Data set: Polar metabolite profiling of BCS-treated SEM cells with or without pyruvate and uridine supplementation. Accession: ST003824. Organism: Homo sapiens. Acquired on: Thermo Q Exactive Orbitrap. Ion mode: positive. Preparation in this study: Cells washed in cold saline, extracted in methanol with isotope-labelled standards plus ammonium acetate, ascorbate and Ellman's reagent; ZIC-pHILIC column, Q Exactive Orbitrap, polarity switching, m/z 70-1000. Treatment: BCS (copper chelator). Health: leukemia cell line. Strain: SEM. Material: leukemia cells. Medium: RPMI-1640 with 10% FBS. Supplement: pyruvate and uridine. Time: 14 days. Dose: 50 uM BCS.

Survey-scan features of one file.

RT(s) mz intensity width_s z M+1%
458 130.122 1.5e5 29 - -
458 229.154 1.2e5 14 - -
458 219.097 7.9e4 23 - -
458 162.997 5.3e4 48 - -
458 354.101 4.1e4 11 - -
458 202.118 3.9e4 14 - -
458 168.138 3.8e4 14 - -
458 200.037 3.8e4 12 - -
460 166.086 4.7e4 44 - -
460 208.169 4.2e4 32 - -
461 206.102 3.8e5 20 - -
461 275.074 8.5e4 32 - -
461 255.008 6.2e4 54 - -
461 139.018 5.0e4 42 - -
461 198.112 4.0e4 36 - -
463 123.040 1.2e5 44 - -
464 327.102 1.7e5 42 - -
464 359.011 1.1e5 30 - -
464 164.067 6.9e4 53 - -
464 179.127 4.1e4 27 - -
464 112.050 3.7e4 20 - -
466 224.058 5.4e4 11 - -
466 261.120 4.3e4 21 - -
466 221.138 3.8e4 29 - -
466 287.220 3.7e4 12 - -
469 230.113 1.2e5 14 - -
469 430.089 1.2e5 27 - -
469 469.274 8.0e4 30 - -
469 280.102 6.2e4 21 - -
469 247.057 6.0e4 11 - -
469 152.128 5.9e4 123 - -
469 329.046 5.3e4 20 - -
469 246.133 4.5e4 30 - -
469 121.086 4.1e4 14 - -
469 216.086 3.9e4 30 - -
471 156.029 4.4e5 14 - -
471 170.128 3.3e5 26 - -
471 134.081 1.3e5 27 - -
471 87.044 4.9e4 27 - -
471 611.178 4.7e4 39 - -
471 161.092 4.5e4 12 - -
471 297.133 4.5e4 23 - -
471 138.076 4.3e4 8 - -
471 293.174 4.2e4 9 - -
471 187.096 4.2e4 23 - -
471 162.119 4.1e4 8 - -
471 162.107 3.7e4 8 - -
472 277.102 4.1e5 12 1 14
472 89.034 2.6e5 20 - -
472 195.037 1.1e5 14 - -
472 292.113 9.6e4 14 - -
472 597.969 4.7e4 9 - -
472 289.054 4.4e4 20 - -
472 261.242 3.7e4 12 - -
474 277.088 2.9e5 14 - -
474 336.022 2.8e5 29 - -
474 201.087 8.1e4 12 - -
474 229.042 4.6e4 20 - -
474 281.139 4.0e4 29 - -
474 159.112 4.0e4 27 - -
475 144.102 1.2e5 14 - -
475 276.090 6.2e4 12 - -
475 436.339 4.1e4 30 - -
475 457.302 4.0e4 30 - -
475 71.085 3.8e4 15 - -
477 201.123 4.1e4 11 - -
477 189.050 3.8e4 9 - -
477 276.118 3.7e4 11 - -
478 229.081 4.3e5 9 - -
478 329.060 3.7e5 9 1 12
478 351.041 3.2e5 9 1 13
478 205.190 2.7e5 117 - -
478 192.086 1.2e5 12 - -
478 168.065 6.2e4 12 - -
478 367.015 5.7e4 8 - -
478 173.164 5.1e4 17 - -
478 296.071 4.3e4 17 - -
478 195.137 3.8e4 26 - -
480 173.092 4.5e5 12 - -
480 219.097 1.2e5 15 - -
480 202.082 7.1e4 9 - -
480 197.117 3.7e4 24 - -
481 249.107 4.9e5 11 1 10
481 156.102 1.4e5 17 - -
481 221.112 4.4e4 6 - -
483 235.169 4.5e4 41 - -
484 244.128 1.6e5 12 - -
484 367.091 1.2e5 41 - -
484 209.003 8.4e4 12 - -
484 147.022 8.3e4 29 - -
484 284.196 7.8e4 35 - -
484 118.122 7.7e4 47 - -
484 309.040 4.6e4 12 - -
484 109.101 4.2e4 27 - -
486 149.026 3.9e5 11 - -
486 148.097 2.6e5 17 - -
486 151.029 2.0e5 32 - -
486 154.044 1.9e5 30 - -
486 161.164 1.8e5 45 - -
486 137.034 8.0e4 8 - -
486 112.075 6.4e4 20 - -
486 74.023 6.0e4 8 - -
486 96.044 4.4e4 50 - -
487 385.127 5.0e5 14 1 19
487 185.055 3.6e5 11 - -
487 130.086 1.3e5 23 - -
487 167.045 1.0e5 21 - -
487 359.037 1.0e5 12 - -
487 171.063 7.7e4 8 - -
487 174.062 7.4e4 8 - -
489 178.122 1.9e5 27 - -
489 213.015 6.1e4 8 - -
489 233.174 6.0e4 149 - -
489 225.048 5.4e4 8 - -
490 247.128 2.4e5 12 - -
490 159.185 1.6e5 180 - -
490 331.043 1.1e5 9 - -
490 664.453 5.0e4 50 - -
492 194.117 2.3e5 205 - -
492 247.092 2.2e5 32 - -
492 326.087 8.4e4 7 - -
492 722.503 5.8e4 39 - -
493 203.102 2.7e5 15 - -
493 366.113 2.5e5 9 - -
493 810.126 2.3e5 13 - -
493 298.092 2.0e5 6 - -
493 303.048 1.6e5 6 - -
493 413.060 1.5e5 6 - -
493 478.130 1.3e5 6 - -
493 305.110 1.1e5 7 - -
493 350.119 1.0e5 7 - -
493 186.076 1.0e5 9 - -
495 285.012 4.7e5 9 - -
495 204.086 4.6e5 15 - -
495 106.086 4.4e5 24 - -
495 98.984 3.8e5 10 - -
495 167.033 3.0e5 21 - -
495 291.020 2.6e5 10 - -
495 185.044 1.7e5 21 - -
495 178.034 1.7e5 19 - -
495 569.059 1.5e5 7 - -
495 322.007 1.4e5 12 - -
495 180.086 1.4e5 18 - -
495 296.096 1.4e5 22 - -
495 300.993 1.3e5 10 - -
495 129.066 1.2e5 18 - -
495 645.013 1.1e5 7 - -
495 366.974 1.0e5 12 - -
495 168.069 8.9e4 27 - -
495 127.050 8.7e4 22 - -
495 139.039 8.4e4 19 - -
495 150.076 8.3e4 9 - -
495 641.005 8.2e4 7 - -
495 532.065 6.8e4 7 - -
495 120.044 5.9e4 9 - -
496 155.045 5.6e5 12 - -
496 340.985 4.4e5 10 - -
496 305.000 3.5e5 12 - -
496 292.114 3.4e5 7 - -
496 258.044 3.2e5 9 - -
496 195.061 2.3e5 21 - -
496 168.076 1.9e5 12 - -
496 227.102 1.8e5 15 - -
496 514.053 1.6e5 12 - -
496 192.038 1.5e5 13 - -
496 349.086 1.5e5 16 - -
496 201.039 1.3e5 9 - -
496 245.112 1.3e5 15 - -
496 399.086 1.3e5 21 - -
496 138.055 1.3e5 15 - -
496 289.030 1.2e5 12 - -
496 79.228 1.2e5 10 - -
496 229.956 1.2e5 7 - -
496 79.006 1.1e5 9 - -
496 270.117 1.1e5 18 - -
496 356.959 1.1e5 9 - -
496 158.081 8.6e4 24 - -
496 550.062 8.4e4 15 - -
496 384.148 8.0e4 10 - -
496 169.122 7.5e4 23 - -
496 184.073 7.4e4 21 - -
496 209.153 7.2e4 33 - -
496 218.065 6.1e4 10 - -
498 237.107 5.7e5 15 - -
498 84.044 4.1e5 16 - -
498 293.037 3.9e5 12 - -
498 253.103 3.4e5 45 - -
498 360.966 3.3e5 9 - -
498 183.086 3.2e5 9 - -
498 255.118 2.8e5 10 - -
498 240.071 2.7e5 10 - -
498 270.147 2.4e5 27 - -
498 160.024 1.9e5 15 - -
498 244.081 1.6e5 12 - -
498 332.060 1.6e5 10 - -
498 552.058 1.3e5 10 - -
498 212.086 1.3e5 15 - -
498 383.091 1.2e5 15 - -
498 406.129 1.2e5 18 - -
498 208.081 1.1e5 15 - -
498 301.076 1.0e5 15 - -
498 153.091 9.9e4 159 - -
498 297.068 9.6e4 7 - -
498 200.037 9.4e4 22 - -
498 239.065 9.1e4 16 - -
498 285.093 8.9e4 15 - -
498 192.121 8.7e4 10 - -
498 358.053 8.0e4 10 - -
498 238.091 8.0e4 9 - -
498 142.086 7.4e4 99 - -
498 401.101 7.3e4 9 - -
498 276.194 6.7e4 47 - -
499 111.007 5.6e5 9 - -
499 501.052 5.4e5 13 - -
499 393.048 5.1e5 15 - -
499 442.057 4.7e5 13 - -
499 307.064 3.5e5 13 1 23
499 230.005 3.2e5 18 - -
499 450.045 3.0e5 15 - -
499 721.048 2.8e5 13 - -
499 503.049 2.8e5 12 - -
499 344.039 2.5e5 15 - -
499 168.011 2.4e5 13 - -
499 197.044 2.3e5 13 - -
499 495.060 2.2e5 12 - -
499 278.086 1.8e5 18 - -
499 235.091 1.7e5 13 - -
499 289.040 1.7e5 15 - -
499 322.075 1.4e5 15 - -
499 607.055 1.3e5 12 - -
499 186.039 1.3e5 13 - -
499 553.058 1.1e5 15 - -
499 132.029 1.1e5 9 - -
499 167.106 1.0e5 107 - -
499 339.045 9.7e4 13 - -
499 452.043 9.6e4 12 - -
499 255.074 9.2e4 10 - -
499 119.034 9.0e4 10 - -
499 343.003 7.2e4 13 - -
499 196.060 7.2e4 22 - -
499 260.075 6.5e4 33 - -
501 497.058 5.7e5 12 - -
501 146.165 5.7e5 39 - -
501 242.086 5.7e5 12 - -
501 287.042 5.3e5 13 - -
501 236.013 4.9e5 13 - -
501 166.071 4.9e5 13 - -
501 224.076 4.2e5 10 - -
501 241.059 4.2e5 16 - -
501 158.044 3.8e5 9 - -
501 395.044 3.8e5 15 - -
501 157.013 3.8e5 10 - -
501 181.037 3.7e5 13 - -
501 162.039 3.7e5 10 - -
501 707.068 3.7e5 13 - -
501 90.055 3.3e5 12 - -
501 189.039 3.2e5 12 - -
501 140.034 3.2e5 7 - -
501 215.066 3.2e5 10 - -
501 214.071 3.0e5 22 - -
501 293.097 2.9e5 13 - -
501 250.987 2.8e5 33 - -
501 164.055 2.8e5 12 - -
501 389.054 2.6e5 13 - -
501 245.065 2.6e5 12 - -
501 359.011 2.1e5 9 - -
501 193.047 2.1e5 12 - -
501 207.061 2.0e5 12 - -
501 276.070 1.9e5 21 - -
501 129.138 1.8e5 18 - -
501 243.054 1.6e5 16 - -
501 658.061 1.6e5 12 - -
501 112.039 1.5e5 18 - -
501 289.054 1.5e5 13 - -
501 660.059 1.5e5 15 - -
501 605.058 1.5e5 7 - -
501 118.050 1.5e5 12 - -
501 189.050 1.5e5 10 - -
501 147.076 1.5e5 10 - -
501 172.024 1.4e5 13 - -
501 215.016 1.4e5 6 - -
501 162.076 1.4e5 26 - -
501 662.056 1.4e5 12 - -
501 261.060 1.4e5 13 - -
501 219.061 1.4e5 6 - -
501 134.018 1.3e5 12 - -
501 194.102 1.3e5 30 - -
501 85.028 1.3e5 9 - -
501 79.450 1.3e5 12 - -
501 131.034 1.2e5 6 - -
501 230.045 1.2e5 13 - -
501 202.071 1.2e5 13 - -
501 295.189 1.2e5 12 - -
501 409.087 1.1e5 7 - -
501 364.066 1.1e5 6 - -
501 160.060 1.1e5 16 - -
501 329.046 1.1e5 10 - -
501 251.987 1.0e5 19 - -
501 118.013 1.0e5 10 - -
501 169.086 1.0e5 19 - -
501 183.101 9.8e4 122 - -
501 201.050 9.7e4 10 - -
501 397.041 9.6e4 12 - -
501 273.069 9.2e4 6 - -
501 248.076 9.1e4 22 - -
501 175.023 9.1e4 7 - -
501 207.049 9.0e4 17 - -
501 393.288 9.0e4 204 - -
501 220.081 8.8e4 21 - -
501 89.107 8.6e4 24 - -
501 283.077 8.4e4 9 - -
501 449.037 8.3e4 7 - -
501 88.063 8.3e4 15 - -
501 185.026 8.1e4 6 - -
501 79.672 7.9e4 12 - -
501 143.045 7.7e4 21 - -
501 266.086 7.6e4 7 - -
501 405.060 7.5e4 9 - -
501 434.332 7.5e4 74 - -
501 78.785 6.8e4 7 - -
501 156.984 6.3e4 18 - -
502 233.076 4.5e5 39 - -
502 247.042 4.5e5 13 - -
502 259.091 2.4e5 12 - -
502 194.084 2.4e5 22 - -
502 294.081 2.0e5 24 - -
502 415.026 1.7e5 11 - -
502 206.066 1.5e5 16 - -
502 203.052 1.4e5 9 - -
502 305.058 1.4e5 10 - -
502 182.027 1.4e5 60 - -
502 130.061 1.4e5 13 - -
502 362.064 1.3e5 7 - -
502 268.102 1.2e5 16 - -
502 414.043 1.2e5 9 - -
502 554.051 1.2e5 13 - -
502 213.094 1.1e5 15 - -
502 505.047 1.1e5 12 - -
502 100.039 1.0e5 17 - -
502 249.184 9.6e4 54 - -
502 185.117 9.2e4 38 - -
502 216.086 8.2e4 13 - -
502 175.071 7.8e4 7 - -
502 174.997 7.3e4 29 - -
502 284.097 7.2e4 17 - -
502 321.091 7.0e4 14 - -
504 319.075 3.5e5 11 - -
504 246.000 3.0e5 24 - -
504 192.086 1.9e5 11 - -
504 134.081 1.9e5 15 - -
504 277.102 1.8e5 21 - -
504 196.073 1.6e5 27 - -
504 302.097 1.5e5 12 - -
504 166.090 1.4e5 21 - -
504 236.149 1.1e5 11 - -
504 432.053 9.5e4 12 - -
504 472.237 7.4e4 11 - -
505 258.109 5.7e5 14 1 8
505 409.075 1.7e5 9 - -
505 291.068 1.1e5 15 - -
507 666.128 1.8e5 12 1 27
507 230.113 6.7e4 15 - -
508 322.105 1.1e5 11 - -
508 137.071 4.9e4 17 - -
508 275.134 3.9e4 9 - -
508 71.085 3.7e4 9 - -
510 314.083 2.1e5 11 - -
510 185.128 9.6e4 66 - -
510 203.175 6.3e4 35 - -
510 581.990 4.4e4 8 - -
510 144.102 4.3e4 18 - -
511 247.139 5.5e5 14 1 11
511 231.097 4.2e5 15 1 10
511 565.995 5.0e4 9 - -
511 307.025 4.9e4 8 - -
511 201.087 4.8e4 11 - -
511 330.057 3.7e4 8 - -
513 219.097 2.8e5 12 - -
513 123.988 2.5e5 14 - -
513 143.995 7.3e4 14 - -
513 346.122 7.1e4 9 - -
513 304.247 6.2e4 30 - -
513 431.381 4.6e4 26 - -
513 125.096 4.6e4 24 - -
513 206.102 4.5e4 12 - -
513 87.104 3.8e4 18 - -
514 185.963 1.9e5 15 - -
514 311.107 1.4e5 12 - -
514 185.055 1.4e5 14 - -
514 191.102 1.2e5 9 - -
514 205.118 1.1e5 11 - -
514 187.107 9.6e4 11 - -
514 222.112 5.7e4 27 - -
514 293.084 4.5e4 9 - -
516 274.091 1.4e5 21 - -
516 225.048 1.3e5 11 - -
516 327.101 1.0e5 11 - -
516 167.081 8.1e4 23 - -
516 256.175 6.1e4 30 - -
516 252.143 4.5e4 12 - -
